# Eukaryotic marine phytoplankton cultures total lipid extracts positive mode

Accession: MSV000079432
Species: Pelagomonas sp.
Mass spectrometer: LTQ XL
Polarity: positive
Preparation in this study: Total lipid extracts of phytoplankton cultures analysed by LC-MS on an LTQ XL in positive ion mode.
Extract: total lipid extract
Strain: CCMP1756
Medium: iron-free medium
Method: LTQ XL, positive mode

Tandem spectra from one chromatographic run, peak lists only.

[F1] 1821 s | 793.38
235.279 8
245.183 13
247.136 40
265.057 25
289.256 19
291.282 100
299.241 30
307.142 8
309.260 42
317.297 25
319.254 12
335.257 81
343.191 11
349.329 11
353.020 32
362.962 9
367.091 14
369.281 8
397.190 20
411.500 9
425.480 18
431.306 17
441.336 47
447.275 15
485.051 15
529.304 19
557.302 18
572.743 10
601.533 15
607.397 12
661.145 21
667.496 24
705.322 49
749.515 54
773.507 14
778.134 18

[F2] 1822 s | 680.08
449.349 3
463.111 4
485.157 11
493.411 4
550.628 4
567.155 9
568.306 5
569.129 5
595.277 6
597.305 4
598.620 5
599.730 4
605.363 5
607.435 5
616.654 3
617.452 5
618.360 6
619.018 24
619.821 5
621.433 4
622.729 9
623.433 20
624.484 5
634.248 6
636.313 4
642.909 5
643.997 5
646.587 3
647.282 5
648.287 6
660.831 34
661.463 100
662.428 49
663.379 10
665.745 6
667.822 5

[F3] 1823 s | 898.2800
293.343 3
385.339 4
387.319 3
697.467 100
698.533 38
699.616 13
881.702 2

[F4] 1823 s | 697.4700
199.193 26
200.967 20
211.179 18
213.121 17
221.193 20
239.167 26
249.149 17
255.269 25
257.024 20
265.251 27
291.284 28
293.201 25
301.323 21
349.320 17
367.409 17
369.416 24
371.361 17
385.360 52
386.364 29
387.328 100
403.232 18
441.452 18
457.537 19
521.528 29
523.372 26
544.272 22
587.551 25
599.805 19
605.562 52
613.368 22
615.770 19
623.694 71
624.725 22
625.726 21
641.619 30
680.429 17

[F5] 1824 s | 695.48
199.165 8
201.178 14
207.152 8
209.082 12
211.109 11
221.135 10
223.090 15
225.206 10
239.051 11
247.226 7
251.191 7
261.244 9
265.291 12
269.286 9
275.259 13
283.069 13
287.229 10
293.260 17
305.255 8
367.355 23
383.461 10
385.364 100
425.357 11
427.435 10
439.245 12
491.030 14
495.319 13
557.427 15
597.574 10
599.377 8
603.666 38
611.550 11
613.235 8
621.571 29
639.594 14
677.748 8

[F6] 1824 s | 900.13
295.238 3
387.270 2
587.325 4
599.664 7
600.567 3
601.557 27
602.679 4
603.532 8
621.518 43
622.501 34
623.572 5
697.543 9
698.752 20
699.552 100
700.550 31
701.644 6
863.168 2
865.415 3
880.570 7
881.451 67
882.552 21
883.655 13

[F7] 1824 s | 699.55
196.209 33
207.233 32
216.140 19
220.195 44
221.181 64
235.184 49
253.290 20
256.204 15
277.252 21
292.711 23
313.315 17
337.357 15
370.343 22
376.387 22
385.372 39
387.295 100
388.391 22
389.384 31
423.219 18
433.338 21
437.123 16
438.324 14
440.675 32
441.466 40
452.416 31
455.284 37
484.748 21
488.523 30
502.354 16
528.396 19
538.713 24
607.536 24
608.600 22
625.542 73
664.262 20
681.683 45

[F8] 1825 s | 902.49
283.077 7
426.306 2
514.496 4
574.385 22
575.431 8
592.412 17
593.494 5
601.487 12
602.764 6
603.591 21
621.541 2
623.635 31
624.563 100
625.485 7
643.501 30
695.584 3
701.653 3
842.534 4
843.607 2
882.372 3
883.107 15
884.219 98
885.646 4

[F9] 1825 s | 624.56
171.131 7
173.062 7
178.976 5
190.175 8
190.873 9
197.093 8
198.116 8
199.136 15
200.145 10
207.220 11
209.267 15
213.272 18
215.112 6
220.946 13
223.175 9
237.179 12
238.182 14
248.784 6
251.198 16
264.807 10
270.340 7
275.171 5
283.299 6
293.275 31
294.165 29
307.240 8
311.236 18
312.336 14
313.266 100
314.316 55
367.264 25
368.328 23
532.176 6
549.138 5
597.543 8
606.659 10

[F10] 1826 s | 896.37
293.162 5
383.418 2
385.352 13
387.367 4
603.589 2
621.603 3
695.492 100
696.527 52
697.503 75
793.592 3

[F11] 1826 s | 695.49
197.065 20
211.189 36
213.228 19
223.239 15
225.255 20
239.268 14
251.175 16
263.178 15
291.303 16
293.238 17
297.193 14
331.358 27
343.367 16
354.431 16
367.373 26
381.345 18
383.443 35
384.349 14
385.245 100
386.262 22
413.238 27
425.307 30
436.847 19
439.328 28
486.557 17
507.587 19
523.394 17
533.545 15
585.600 15
603.500 73
611.762 15
621.627 26
622.885 18
639.356 23
641.633 14
677.769 17

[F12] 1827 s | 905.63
264.110 3
264.991 2
283.109 40
426.438 3
514.444 3
516.690 2
574.426 29
575.424 18
576.442 21
577.434 6
592.328 12
593.469 10
594.472 23
595.571 6
603.516 7
604.526 15
605.574 10
606.645 5
623.561 10
624.596 3
626.877 2
643.457 20
644.665 34
645.536 100
646.587 40
663.638 4
664.511 4
697.676 3
704.275 2
715.506 3
727.627 2
844.685 9
845.640 3
885.860 3
886.569 5
887.462 10

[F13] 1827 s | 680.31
283.187 2
485.105 3
486.171 3
565.320 2
567.116 3
605.427 2
619.289 5
620.315 3
623.296 7
624.560 6
633.081 3
634.473 2
635.527 5
643.618 4
661.477 25
662.343 20
663.444 100
665.164 3
666.447 2
670.508 2

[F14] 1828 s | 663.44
205.201 2
265.064 6
291.161 6
292.197 9
323.277 2
353.040 3
427.189 7
469.343 6
495.314 16
498.384 3
550.233 9
551.251 48
572.215 6
575.467 3
577.458 3
605.587 6
606.500 47
607.406 100
618.528 3
644.730 23
645.589 2
653.043 5

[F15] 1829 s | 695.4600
197.131 16
199.002 12
201.038 20
209.153 17
227.195 13
233.217 24
235.229 10
238.979 11
243.186 10
255.256 9
261.107 13
263.062 15
265.261 16
269.102 23
271.105 9
297.192 15
313.281 12
349.086 12
367.369 22
369.191 13
385.346 100
441.369 11
481.507 18
499.052 15
531.538 19
535.435 14
557.545 18
571.420 10
603.578 48
611.521 29
612.854 9
621.513 39
626.285 9
639.495 25
651.189 11
677.650 12

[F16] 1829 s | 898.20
293.161 2
385.362 5
387.366 5
599.476 2
695.500 2
697.474 100
698.530 45
699.633 18
879.833 3
880.877 2
881.726 3

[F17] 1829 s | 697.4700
201.252 36
221.103 43
223.116 35
225.083 32
229.206 31
241.193 26
253.271 28
255.132 32
267.270 33
269.084 26
275.244 30
277.189 25
285.274 40
293.305 31
295.304 26
301.257 30
305.224 33
311.299 28
347.168 26
367.265 44
369.353 36
385.371 100
386.313 43
387.253 94
429.342 26
521.526 27
543.357 25
587.265 42
599.493 44
605.646 93
606.555 29
613.641 71
623.387 90
641.469 40
642.635 30
679.640 61

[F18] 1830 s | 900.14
287.064 5
295.270 3
311.290 4
386.245 2
387.378 3
507.396 2
536.381 3
587.326 5
599.536 12
600.587 5
601.568 29
602.557 4
603.583 12
621.575 56
622.595 39
669.087 3
697.608 9
698.725 30
699.547 100
700.507 32
701.562 7
758.650 2
839.681 3
863.926 3
880.710 23
881.517 59
882.403 50
883.775 13

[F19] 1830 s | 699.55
196.046 55
201.165 29
202.235 20
203.207 25
211.078 24
216.273 19
232.174 20
253.305 22
295.000 42
310.371 32
333.892 49
342.241 19
371.437 19
381.672 21
384.034 18
385.215 36
387.314 100
388.398 30
393.239 18
415.266 58
432.504 19
481.232 41
492.314 23
494.343 43
520.254 25
537.604 22
546.581 22
550.712 34
568.405 40
592.790 18
607.558 89
616.826 26
625.529 36
629.603 18
663.971 19
680.817 25

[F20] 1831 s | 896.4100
293.222 5
295.314 2
385.300 9
386.307 4
387.317 5
599.532 2
695.520 100
696.506 63
697.499 94
793.508 2
795.548 2
877.433 2
879.667 2

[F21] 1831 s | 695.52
197.028 19
201.174 11
209.180 10
211.039 22
219.062 13
222.860 18
227.163 14
229.275 11
239.091 11
249.273 9
253.274 9
263.269 24
265.319 11
279.327 10
291.161 13
301.306 10
306.978 11
318.235 9
323.147 10
343.375 14
357.321 11
371.286 11
383.159 9
385.336 100
386.382 14
493.488 13
535.614 14
545.620 16
587.410 12
597.664 9
603.646 30
611.481 16
621.484 30
627.599 9
639.437 20
640.397 10

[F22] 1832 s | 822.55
236.188 3
277.193 9
416.442 3
425.462 4
442.389 3
494.327 63
495.475 19
512.363 100
513.348 22
528.396 80
529.411 22
546.415 89
547.498 25
553.362 4
566.523 2
606.474 3
634.491 3
646.615 3
744.643 2

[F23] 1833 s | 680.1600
291.303 7
335.409 3
484.259 3
485.197 4
528.326 4
558.501 3
567.153 7
595.698 4
597.628 3
601.963 3
603.438 3
605.582 8
606.274 4
616.589 3
618.346 7
619.081 19
620.250 8
621.620 5
623.149 26
624.123 7
625.099 8
634.403 8
635.338 6
643.150 7
644.257 3
647.319 6
648.464 7
650.398 3
652.216 4
660.745 10
661.478 100
662.466 50
663.492 23
667.737 6
670.798 8
678.472 6

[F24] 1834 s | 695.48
195.098 16
201.117 17
209.109 17
211.181 23
221.156 17
223.179 18
225.190 17
226.999 18
231.146 16
235.162 23
265.229 17
281.283 15
283.221 15
289.241 34
291.129 23
293.204 35
305.180 16
367.266 24
385.321 100
387.382 15
397.328 16
399.216 15
427.400 17
433.152 31
505.330 25
507.570 20
531.485 16
571.315 18
585.494 22
597.721 29
603.507 38
621.579 76
639.640 24
651.523 15
667.488 15
677.548 16

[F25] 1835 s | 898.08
385.397 4
387.355 4
599.529 4
695.567 2
697.470 100
698.514 46
699.570 15
795.501 2
879.691 4
880.593 2
881.586 3

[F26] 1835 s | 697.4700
211.023 18
213.160 39
221.065 17
223.275 38
235.168 17
237.216 25
251.243 13
255.257 13
265.146 20
267.322 15
291.093 20
311.376 14
333.312 16
367.375 23
369.316 20
383.416 15
385.274 100
386.744 46
387.444 30
389.456 17
395.226 13
469.340 13
481.441 15
525.565 24
532.308 18
535.676 15
547.343 13
575.705 13
585.575 26
605.518 42
613.555 24
623.701 54
624.467 14
627.408 14
641.666 41
679.414 48

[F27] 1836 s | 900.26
287.098 6
387.324 4
388.284 3
507.397 3
569.344 3
587.388 5
599.606 10
600.458 5
601.536 37
602.577 8
603.485 11
619.205 3
621.463 17
622.507 45
623.477 9
669.255 3
697.468 8
698.502 19
699.495 100
700.544 41
701.669 6
785.635 2
797.434 4
798.420 3
812.627 2
854.560 3
863.913 4
864.897 3
865.702 3
880.397 6
881.479 50
882.539 51
883.676 22
886.279 3
888.089 2
898.692 4

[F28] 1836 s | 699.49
203.134 24
210.177 19
231.193 40
236.004 33
250.291 15
255.222 23
269.254 21
276.239 25
283.296 27
306.195 23
310.336 24
313.330 44
329.217 17
343.197 19
358.247 23
367.365 16
369.197 37
387.400 100
388.463 49
389.346 22
405.459 36
428.285 48
431.414 19
442.684 26
480.500 21
491.368 17
506.971 21
521.735 49
540.840 17
547.513 28
583.755 18
607.831 15
625.573 25
628.421 19
636.908 20
640.468 17

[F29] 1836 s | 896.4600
293.209 6
385.315 7
387.354 4
616.362 2
695.572 73
696.636 66
697.515 100
793.383 2
795.531 2
877.656 3
878.824 3
879.821 3

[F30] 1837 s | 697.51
197.121 30
199.033 16
209.140 34
212.877 35
217.050 14
219.036 31
223.127 17
249.206 25
255.206 14
257.150 23
265.232 15
285.353 18
293.140 25
295.217 19
299.189 16
303.302 19
331.139 16
333.231 13
367.330 17
385.424 100
387.307 84
415.218 15
427.429 14
439.455 15
466.716 13
493.343 14
497.422 14
521.434 23
542.338 14
545.388 13
586.518 28
604.626 23
605.733 44
614.619 17
623.711 31
641.765 14

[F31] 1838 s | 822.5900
259.816 2
277.137 8
416.307 2
425.389 2
494.360 58
495.358 12
512.427 100
513.538 20
528.423 90
529.521 15
546.458 96
547.478 20
566.425 4
646.620 2
686.484 2

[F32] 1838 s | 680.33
442.347 4
450.821 5
459.225 4
465.052 4
484.380 5
485.091 6
507.431 5
508.563 4
512.114 4
564.145 5
567.295 8
568.165 6
573.418 6
599.582 5
605.788 5
616.603 4
618.395 7
619.330 20
620.325 4
622.560 6
623.398 27
624.468 10
631.330 5
634.604 6
635.555 4
637.475 6
638.086 7
642.820 10
643.912 12
647.319 7
648.463 4
661.372 92
662.472 73
663.442 100
667.596 10
671.239 4

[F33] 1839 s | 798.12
265.168 3
277.163 8
278.186 2
309.159 4
321.253 4
343.149 2
353.314 3
397.218 4
441.285 2
485.132 3
495.360 3
523.506 12
524.453 5
537.553 4
551.565 7
552.595 2
647.290 2
667.264 4
691.460 3
735.603 2
760.938 12
761.932 3
779.365 100
780.370 52
781.322 6

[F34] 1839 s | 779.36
211.057 14
223.167 10
235.111 43
255.080 12
259.151 12
265.155 25
274.333 13
277.264 100
279.347 30
299.332 26
303.216 24
305.150 11
309.358 60
311.316 7
321.248 40
366.855 7
370.900 7
391.651 8
397.204 26
441.098 58
455.418 12
485.216 9
503.377 14
517.211 18
524.792 13
553.857 11
585.362 8
647.411 31
651.474 11
667.119 61
675.206 11
691.231 27
722.950 11
734.956 28
735.730 26
761.075 43

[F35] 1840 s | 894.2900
385.321 6
583.417 3
613.540 4
614.303 19
615.303 17
616.352 6
679.290 6
680.492 2
695.449 100
713.669 3
793.571 4
874.859 8
875.549 17
876.536 8
877.518 2

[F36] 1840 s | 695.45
195.084 11
199.037 23
203.101 12
221.036 15
227.144 16
235.040 11
253.098 10
275.295 14
301.240 19
361.364 12
367.433 27
385.417 100
387.356 13
399.473 14
427.389 14
437.348 10
439.282 11
473.576 10
477.653 15
483.570 20
491.338 12
501.466 15
506.466 15
507.530 16
571.318 20
575.751 15
583.700 11
603.439 21
607.591 11
611.260 13
621.644 41
625.662 13
639.443 29
659.514 11
667.782 10
677.618 14

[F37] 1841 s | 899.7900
287.002 6
295.333 2
387.256 4
551.420 4
569.302 4
587.506 3
599.500 18
600.531 8
601.561 16
602.581 6
603.630 2
621.457 58
622.501 4
669.281 2
697.741 10
699.008 46
699.630 100
700.679 29
797.650 3
810.636 2
812.590 3
845.527 2
855.265 2
862.979 4
863.910 3
880.646 23
881.531 76
882.691 18
886.252 2

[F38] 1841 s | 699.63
199.165 100
203.055 51
206.898 49
211.165 44
225.112 69
227.182 39
248.246 40
249.191 40
253.279 99
254.160 36
271.333 41
275.090 74
277.295 57
293.362 40
296.304 72
308.222 47
315.240 36
334.188 41
385.279 43
386.408 67
387.186 67
389.310 36
437.320 78
444.736 32
547.468 52
564.241 51
606.471 57
607.583 34
611.515 65
619.191 73
625.494 45
631.460 52
641.820 43
643.649 99
671.204 33
682.905 33

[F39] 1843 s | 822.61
236.076 3
249.161 3
277.190 7
278.257 2
416.423 2
425.357 3
442.291 2
494.364 66
495.395 13
512.370 100
513.498 25
528.404 97
529.466 30
546.443 98
547.449 19
553.351 5
566.474 3
646.355 5
674.320 2
686.704 2
714.556 4

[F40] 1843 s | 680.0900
309.243 5
366.675 3
372.259 5
485.242 5
489.257 4
505.821 4
511.173 4
539.624 6
551.605 4
562.879 4
565.520 5
567.141 10
573.227 3
595.516 4
603.212 5
605.642 5
615.497 5
616.459 4
617.219 4
618.960 20
620.183 5
621.523 4
622.335 6
623.314 18
624.370 10
634.605 5
635.488 6
636.395 4
638.243 4
643.033 5
648.467 4
656.987 4
661.285 100
662.464 51
663.399 14
669.923 5
